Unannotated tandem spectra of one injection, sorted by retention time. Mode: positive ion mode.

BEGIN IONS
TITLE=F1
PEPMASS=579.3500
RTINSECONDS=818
213.1023 11
229.1325 11
231.1462 11
257.1763 10
305.1641 70
307.2760 10
331.1082 23
333.1979 13
469.3569 33
487.2931 62
488.3056 12
505.4293 12
561.3594 100
562.3956 17
END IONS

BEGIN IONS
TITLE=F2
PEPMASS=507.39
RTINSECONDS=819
155.0946 6
170.9758 6
199.0686 7
243.0359 19
259.0694 8
287.0563 9
381.1491 100
382.2508 21
421.2292 57
422.1835 14
435.3498 8
END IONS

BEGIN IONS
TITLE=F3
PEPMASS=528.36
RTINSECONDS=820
198.0555 14
329.2145 5
331.2340 11
355.1669 6
356.2354 14
371.2379 100
372.2527 23
472.2354 35
473.3331 13
498.3550 38
499.3635 14
512.2918 21
513.3150 100
514.4043 35
END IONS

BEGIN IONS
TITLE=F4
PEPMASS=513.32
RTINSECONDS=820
198.1978 4
315.1075 7
329.2426 10
341.1129 5
343.1307 8
355.2935 11
457.3668 4
482.3369 5
497.1882 28
498.2881 100
499.3789 28
END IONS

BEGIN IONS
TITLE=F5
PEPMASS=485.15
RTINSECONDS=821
165.0074 10
177.0040 5
209.0674 5
271.0918 7
291.2151 36
335.1813 5
359.0986 100
END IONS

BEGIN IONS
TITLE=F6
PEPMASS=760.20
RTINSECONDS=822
305.1768 100
306.1891 24
307.1993 10
331.1714 39
332.1647 19
333.2024 31
561.3196 12
563.3713 10
579.3033 71
580.3675 48
581.3370 46
723.3148 22
724.3307 12
741.1639 13
END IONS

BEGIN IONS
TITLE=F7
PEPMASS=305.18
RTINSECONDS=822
93.1118 25
104.9058 33
118.9509 32
121.0195 26
129.0712 32
131.0517 25
132.9247 30
143.0405 40
145.0521 33
147.0817 44
156.9560 33
171.0283 60
213.1453 100
231.2036 63
END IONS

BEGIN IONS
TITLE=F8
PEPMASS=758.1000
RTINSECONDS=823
231.1413 5
239.1171 5
257.0884 7
305.2014 97
307.1347 7
331.1888 53
333.2917 7
467.1649 5
469.2855 7
487.4029 13
561.4625 19
579.3105 100
723.2863 29
741.1309 6
END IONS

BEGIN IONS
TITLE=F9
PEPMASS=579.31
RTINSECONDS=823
211.2244 19
213.1776 34
215.1264 26
231.2892 22
239.1255 21
305.2087 90
331.2346 26
347.2970 22
441.2781 21
445.2947 20
477.5507 23
487.3886 90
505.2431 48
561.4288 100
END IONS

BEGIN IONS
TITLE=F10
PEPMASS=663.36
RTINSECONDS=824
495.2881 4
551.2080 41
552.2535 5
607.2671 100
608.2638 9
630.1398 17
631.2436 9
END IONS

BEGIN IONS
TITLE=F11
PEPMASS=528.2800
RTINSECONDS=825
198.1349 12
331.2084 11
355.2622 7
356.2209 13
371.2117 100
372.2528 23
472.2756 37
473.3568 10
498.2091 38
499.2423 15
512.2929 20
513.2686 97
514.3633 31
528.2838 21
END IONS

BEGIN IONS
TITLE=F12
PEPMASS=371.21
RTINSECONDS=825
198.1450 14
341.3186 8
355.2480 15
356.2064 100
357.2666 22
END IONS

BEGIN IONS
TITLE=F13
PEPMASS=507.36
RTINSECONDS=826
154.9398 5
171.0026 8
199.1076 7
243.0769 18
259.1513 8
287.1456 6
381.1555 100
382.1659 18
421.2888 66
422.2637 15
435.2705 5
END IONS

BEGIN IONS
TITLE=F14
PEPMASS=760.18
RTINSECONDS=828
305.1978 100
306.1739 28
331.2007 46
332.3113 17
333.1703 43
561.4074 12
563.4293 12
579.3275 75
580.3643 53
581.3655 72
723.3153 22
724.4399 18
725.4319 12
741.2571 12
END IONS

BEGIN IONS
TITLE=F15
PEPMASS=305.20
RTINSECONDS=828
91.0124 38
93.0386 32
119.0237 52
121.0550 45
129.0007 35
130.9902 67
133.0564 68
135.0237 52
146.9728 45
157.0721 56
161.1523 48
170.9686 52
213.1104 100
231.0588 87
END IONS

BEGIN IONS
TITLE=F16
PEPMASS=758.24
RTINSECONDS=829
239.1770 4
305.1742 98
307.2550 5
331.2542 45
333.2416 5
467.3123 5
469.3235 7
487.3192 9
561.2246 15
579.3030 100
723.3318 25
741.1829 10
END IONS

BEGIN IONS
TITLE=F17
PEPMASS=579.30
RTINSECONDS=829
213.2510 23
229.1859 22
255.2126 21
257.1846 18
305.1774 59
331.1330 31
365.3729 20
445.3355 16
451.2390 17
469.1986 36
487.2488 100
505.3829 34
537.6743 20
561.3613 40
END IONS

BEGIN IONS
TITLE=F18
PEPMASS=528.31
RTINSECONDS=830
198.0640 16
331.2322 15
355.2104 8
356.2263 16
371.2444 100
372.3334 25
472.2769 39
473.2573 13
498.2221 41
499.2452 16
512.4034 23
513.3149 94
514.3334 42
528.3152 20
END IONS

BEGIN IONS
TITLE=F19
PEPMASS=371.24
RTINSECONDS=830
198.1388 17
341.1634 7
355.2294 17
356.1962 100
357.2835 22
END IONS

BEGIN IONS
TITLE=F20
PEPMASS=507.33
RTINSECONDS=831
154.9401 7
171.0189 9
243.1260 23
259.0790 5
287.1121 10
381.2071 100
382.2140 18
421.2041 51
422.2740 15
435.2632 6
END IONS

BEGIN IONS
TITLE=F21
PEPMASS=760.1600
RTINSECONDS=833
305.1734 100
306.1833 29
331.1862 42
332.2775 15
333.2684 43
561.3305 13
563.3698 10
579.3411 55
580.3944 53
581.3857 70
723.3026 17
724.3248 17
725.3919 14
740.9973 13
END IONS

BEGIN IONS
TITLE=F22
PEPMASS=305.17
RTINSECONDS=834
105.0063 34
117.0029 24
121.0293 32
129.0435 63
132.9554 26
142.9999 27
144.9872 27
147.0950 69
156.9756 53
171.1719 97
185.2024 32
189.1830 77
213.0549 89
231.1461 100
END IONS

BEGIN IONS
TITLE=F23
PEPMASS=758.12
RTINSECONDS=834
231.1684 5
257.1351 8
305.1844 100
307.2446 4
331.1815 47
333.3013 7
467.2512 4
469.3139 7
487.3671 10
561.3993 25
579.4202 100
705.2263 4
723.2950 24
741.3611 4
END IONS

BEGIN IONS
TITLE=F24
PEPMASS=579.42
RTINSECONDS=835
229.1571 13
231.0808 26
305.1551 41
311.0518 12
331.1697 32
349.1266 14
365.1682 15
441.1564 11
451.4861 12
459.2811 15
469.2526 29
487.3746 71
505.3015 33
561.3462 100
END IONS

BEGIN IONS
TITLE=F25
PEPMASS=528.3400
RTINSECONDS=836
198.0702 13
315.1613 6
331.1987 14
355.1788 10
356.1941 14
371.2256 98
372.2228 27
472.2062 42
473.3390 14
498.2527 41
499.3902 18
512.2892 22
513.3064 100
514.3771 39
END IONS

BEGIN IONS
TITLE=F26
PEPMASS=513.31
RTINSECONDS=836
316.2434 5
329.2634 8
341.0060 6
343.2728 6
355.2611 7
357.2281 5
456.1857 4
457.2757 5
482.2911 6
497.1361 28
498.2721 100
499.3628 30
END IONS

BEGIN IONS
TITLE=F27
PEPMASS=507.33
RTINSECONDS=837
155.0093 5
171.0297 7
199.0787 5
243.1027 22
259.0716 6
287.1487 8
381.1364 100
382.2468 18
421.2315 58
422.2344 11
435.1576 7
END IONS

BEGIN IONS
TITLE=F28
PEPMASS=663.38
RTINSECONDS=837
551.2217 38
552.3378 5
607.2847 100
608.2592 11
630.1978 11
631.1353 6
END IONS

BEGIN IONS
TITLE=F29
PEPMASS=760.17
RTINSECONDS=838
305.1931 100
306.2167 26
331.1754 38
332.2774 20
333.2820 45
489.4548 9
563.3282 13
579.3466 56
580.3252 44
581.3687 75
723.3958 12
724.5207 20
725.3952 13
741.1210 11
END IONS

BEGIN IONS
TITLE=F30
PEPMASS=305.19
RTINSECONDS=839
105.0105 29
118.9939 64
129.0337 67
131.0567 27
133.1041 67
146.9853 59
149.0907 31
157.1089 58
161.1099 51
171.0705 36
189.2391 29
203.1036 27
213.1658 89
231.2703 100
END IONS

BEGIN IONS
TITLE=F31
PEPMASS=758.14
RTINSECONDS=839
231.2291 5
239.1557 7
257.1686 6
305.1298 95
307.2798 8
331.2299 44
333.2874 5
469.3783 8
487.3770 12
561.3424 17
579.3834 100
723.2408 25
740.4846 6
741.3460 7
END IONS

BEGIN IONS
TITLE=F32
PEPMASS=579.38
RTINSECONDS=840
215.0000 14
231.0086 12
267.1779 15
291.2402 17
305.2578 100
331.2654 30
359.2128 13
377.3755 14
441.3947 14
469.3417 17
487.3563 87
505.3802 42
537.2220 18
561.3352 75
END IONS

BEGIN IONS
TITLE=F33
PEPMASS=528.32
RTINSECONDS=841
198.0662 13
315.1316 7
331.3433 13
355.2259 7
356.2423 14
371.2747 100
372.2830 26
472.2323 41
473.2693 15
498.2825 37
499.2541 15
512.3405 19
513.3428 96
514.4000 33
END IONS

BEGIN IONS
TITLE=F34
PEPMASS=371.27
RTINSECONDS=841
198.1616 16
341.1884 10
355.1942 13
356.2246 100
357.2989 18
END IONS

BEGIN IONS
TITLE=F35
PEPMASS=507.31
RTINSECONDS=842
155.0372 6
170.9311 8
227.1274 6
243.0745 22
259.1330 9
287.1475 7
381.1587 100
382.1705 21
421.1410 55
422.3218 16
435.3643 6
END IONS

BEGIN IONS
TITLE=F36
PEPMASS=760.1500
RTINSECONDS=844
305.1847 100
306.1672 25
331.1508 39
332.1942 15
333.2840 44
335.1821 10
563.3766 12
579.3743 56
580.4337 50
581.4619 84
723.4443 18
724.4357 19
725.3010 13
740.9915 11
END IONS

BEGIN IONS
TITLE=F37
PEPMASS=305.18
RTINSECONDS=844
91.0081 49
92.9424 28
104.9702 31
107.0205 31
118.9871 33
129.0957 37
132.9985 38
142.9403 32
147.0497 64
171.0975 46
189.0992 56
213.1903 57
214.2298 33
231.1473 100
END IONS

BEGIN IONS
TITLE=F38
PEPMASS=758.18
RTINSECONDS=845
229.1701 5
239.2094 5
257.1405 5
305.1954 98
307.1964 6
331.2124 52
469.3281 6
487.3102 15
561.4495 19
579.3053 100
723.4464 30
739.5729 4
740.5876 9
741.5478 8
END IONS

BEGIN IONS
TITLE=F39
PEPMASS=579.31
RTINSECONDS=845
173.1858 9
229.1749 10
239.1125 22
255.2811 11
305.2233 27
331.2095 18
391.2470 12
417.2333 12
455.2523 11
469.4028 20
487.4290 54
505.4782 25
543.3818 13
561.3495 100
END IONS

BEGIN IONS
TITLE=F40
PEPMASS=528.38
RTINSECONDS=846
198.1204 12
329.2369 6
331.2612 13
355.2106 7
356.1985 14
371.2433 95
372.3160 26
472.2202 39
473.2434 15
498.2314 40
499.2584 17
512.3163 20
513.3116 100
514.2755 38
END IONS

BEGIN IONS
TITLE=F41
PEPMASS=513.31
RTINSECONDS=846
315.2214 7
316.2586 4
329.2528 8
343.2371 8
355.1691 12
357.3079 4
456.4252 5
457.2495 5
482.2246 4
497.2952 22
498.2852 100
499.2964 28
END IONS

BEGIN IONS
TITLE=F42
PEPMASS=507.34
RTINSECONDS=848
155.0176 6
170.9907 6
215.1023 4
227.1594 5
243.0451 27
259.0587 9
287.1051 8
381.1859 100
382.1861 16
421.1693 63
422.2385 16
435.1866 11
449.3376 4
488.3446 7
END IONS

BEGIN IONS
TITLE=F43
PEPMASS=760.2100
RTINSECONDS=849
305.1486 88
306.2585 22
331.1568 37
332.1810 17
333.2927 59
489.4775 13
563.4479 18
579.4084 40
580.3864 49
581.3643 100
639.7901 13
723.3061 11
724.3530 11
725.3367 14
END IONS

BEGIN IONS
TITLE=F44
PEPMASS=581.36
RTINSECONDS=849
243.1853 20
257.2768 20
259.2662 27
269.2317 19
305.1796 73
329.0732 22
333.2889 47
418.5055 25
445.4067 21
470.2242 26
471.3104 31
489.3876 96
562.2967 46
563.3964 100
END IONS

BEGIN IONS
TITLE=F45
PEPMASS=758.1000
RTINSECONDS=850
231.2001 5
239.1419 5
305.2393 95
307.2202 5
331.2084 48
333.2516 8
469.3277 7
487.3426 14
509.3653 5
561.4916 19
563.8472 5
579.3566 100
723.2374 25
741.2309 12
END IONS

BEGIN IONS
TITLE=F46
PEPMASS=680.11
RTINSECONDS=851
567.3229 5
605.4960 5
618.8250 8
620.1682 6
623.3602 7
644.2645 14
645.2474 8
647.2009 6
648.1516 5
661.2672 27
662.5325 22
663.3078 100
678.5431 6
END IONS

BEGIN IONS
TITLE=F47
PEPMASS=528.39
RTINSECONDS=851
198.1261 13
329.2693 8
331.3019 12
355.2087 7
356.2262 14
371.2279 94
372.2957 25
472.2887 39
473.2998 13
498.2899 36
499.3478 16
512.2829 18
513.2918 100
514.4218 33
END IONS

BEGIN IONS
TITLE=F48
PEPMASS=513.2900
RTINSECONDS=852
315.2057 5
316.2805 5
329.2775 9
343.1830 8
355.1599 10
457.3399 7
497.2807 20
498.2918 100
499.2805 32
END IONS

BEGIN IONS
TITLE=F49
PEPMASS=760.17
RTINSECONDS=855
305.1514 100
306.1364 26
331.1173 34
332.1837 12
333.2774 65
489.3785 11
563.4777 18
579.3762 45
580.3950 55
581.3549 95
639.8169 13
723.2723 12
724.3765 18
725.3366 15
END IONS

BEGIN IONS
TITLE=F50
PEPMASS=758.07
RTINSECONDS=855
231.2068 7
305.2164 100
331.2405 41
333.2526 6
469.3278 6
487.3046 12
561.4917 16
563.9313 5
579.3648 96
705.4599 5
722.9537 8
723.5580 17
739.4683 6
741.2532 13
END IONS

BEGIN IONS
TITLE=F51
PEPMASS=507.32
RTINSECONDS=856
171.0623 7
198.9876 9
243.0483 25
259.1425 7
287.0256 7
314.2297 7
381.1790 100
382.2122 15
421.2447 66
422.2677 13
435.1854 7
488.3280 5
489.4362 6
507.3132 9
END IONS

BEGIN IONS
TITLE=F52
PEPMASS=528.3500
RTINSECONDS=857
198.0046 14
329.2128 6
331.2379 12
356.1903 13
371.2324 100
372.2668 29
472.2997 43
473.3647 14
498.2877 41
499.3992 14
510.2759 7
512.3455 23
513.3319 96
514.3995 36
END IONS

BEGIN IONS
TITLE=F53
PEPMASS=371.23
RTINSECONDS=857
198.1186 21
341.1709 10
355.1742 17
356.1643 100
357.2823 23
END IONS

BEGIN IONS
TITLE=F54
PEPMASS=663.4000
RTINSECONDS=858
495.2370 4
551.2149 39
552.2527 4
607.2685 100
608.2874 10
630.2124 6
END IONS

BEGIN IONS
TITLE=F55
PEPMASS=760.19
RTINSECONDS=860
305.2237 78
306.2516 22
331.2257 29
332.2471 14
333.2635 64
489.4506 12
563.4891 17
579.3282 35
580.3144 35
581.3304 100
639.8556 10
723.3315 10
724.3278 11
725.3385 17
END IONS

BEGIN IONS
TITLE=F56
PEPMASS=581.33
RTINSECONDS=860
243.0446 19
305.0920 18
333.2460 19
335.2765 18
341.3063 14
386.2962 15
389.3118 13
396.2891 14
447.2955 14
471.4022 42
488.3981 20
489.3342 48
562.2817 27
563.3531 100
END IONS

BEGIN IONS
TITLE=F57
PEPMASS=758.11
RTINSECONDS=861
257.2047 6
281.0435 5
305.2387 100
307.2315 6
331.1783 48
333.1926 7
467.2713 6
469.2900 7
487.2432 10
561.3738 14
563.8121 4
579.4030 91
723.2480 27
741.1705 12
END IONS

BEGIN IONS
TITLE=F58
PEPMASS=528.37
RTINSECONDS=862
198.0513 14
331.2789 14
355.2890 7
356.2003 13
371.2444 100
372.2432 24
472.2433 40
473.2282 14
498.2420 38
499.2458 20
510.1811 11
512.3705 25
513.3137 98
514.3869 35
END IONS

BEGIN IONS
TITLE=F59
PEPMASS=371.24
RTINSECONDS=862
198.0718 16
341.2272 7
342.2139 4
355.3350 17
356.2233 100
357.2357 22
END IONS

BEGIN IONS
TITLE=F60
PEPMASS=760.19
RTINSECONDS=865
305.1475 92
306.1998 28
331.2042 27
332.1920 13
333.3188 80
335.3176 11
489.3563 15
563.3704 19
579.4061 33
580.4833 50
581.3600 100
639.7859 15
724.6188 12
725.4881 20
END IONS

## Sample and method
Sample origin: Ostreococcus marinus
Mass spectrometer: LTQ XL
Preparation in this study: Total lipid extracts of phytoplankton cultures analysed by LC-MS on an LTQ XL in positive ion mode.
Extract: total lipid extract
Method: LTQ XL, positive mode
Title: Eukaryotic marine phytoplankton cultures total lipid extracts positive mode
